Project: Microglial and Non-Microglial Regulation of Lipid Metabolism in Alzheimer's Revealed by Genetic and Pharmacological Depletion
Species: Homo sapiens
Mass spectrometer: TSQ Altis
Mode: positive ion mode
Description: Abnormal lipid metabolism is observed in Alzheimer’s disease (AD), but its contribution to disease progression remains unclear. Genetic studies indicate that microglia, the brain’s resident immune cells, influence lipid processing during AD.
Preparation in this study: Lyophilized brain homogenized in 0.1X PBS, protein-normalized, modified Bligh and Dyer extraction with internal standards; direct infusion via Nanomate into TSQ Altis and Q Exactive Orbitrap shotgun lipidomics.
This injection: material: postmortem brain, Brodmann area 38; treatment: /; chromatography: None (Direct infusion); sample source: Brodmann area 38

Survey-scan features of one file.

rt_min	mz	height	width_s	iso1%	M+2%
0.07	496.8	3.9e5	9	-	-
0.07	668.8	9.0e4	6	-	-
0.07	702.6	8.1e4	4	-	-
0.09	821.0	5.7e4	7	-	-
0.10	558.6	6.7e4	5	-	-
0.10	741.2	5.7e4	6	-	-
0.11	659.8	9.6e4	4	-	-
0.11	667.7	9.5e4	7	-	-
0.14	535.8	1.9e5	12	-	-
0.15	572.7	1.6e5	7	-	-
0.15	512.3	1.5e5	8	-	-
0.15	685.6	7.7e4	8	-	-
0.15	682.0	6.6e4	6	-	-
0.15	793.0	4.6e4	7	-	-
0.15	769.9	2.9e4	5	-	-
0.16	708.8	5.1e4	8	-	-
0.16	687.8	4.6e4	10	-	-
0.17	525.7	1.1e5	6	-	-
0.17	670.9	7.0e4	10	-	-
0.17	846.7	6.2e4	5	-	-
0.19	536.7	8.7e4	7	-	-
0.20	624.0	2.0e5	9	-	-
0.20	612.0	1.6e5	10	-	-
0.20	567.0	1.0e5	7	-	-
0.20	563.6	8.5e4	9	-	-
0.20	596.5	7.3e4	5	-	-
0.21	644.8	6.6e4	10	-	-
0.22	577.4	6.8e5	15	-	-
0.22	711.9	4.2e4	3	-	-
0.23	568.8	1.6e5	8	-	-
0.25	757.0	6.8e4	7	-	-
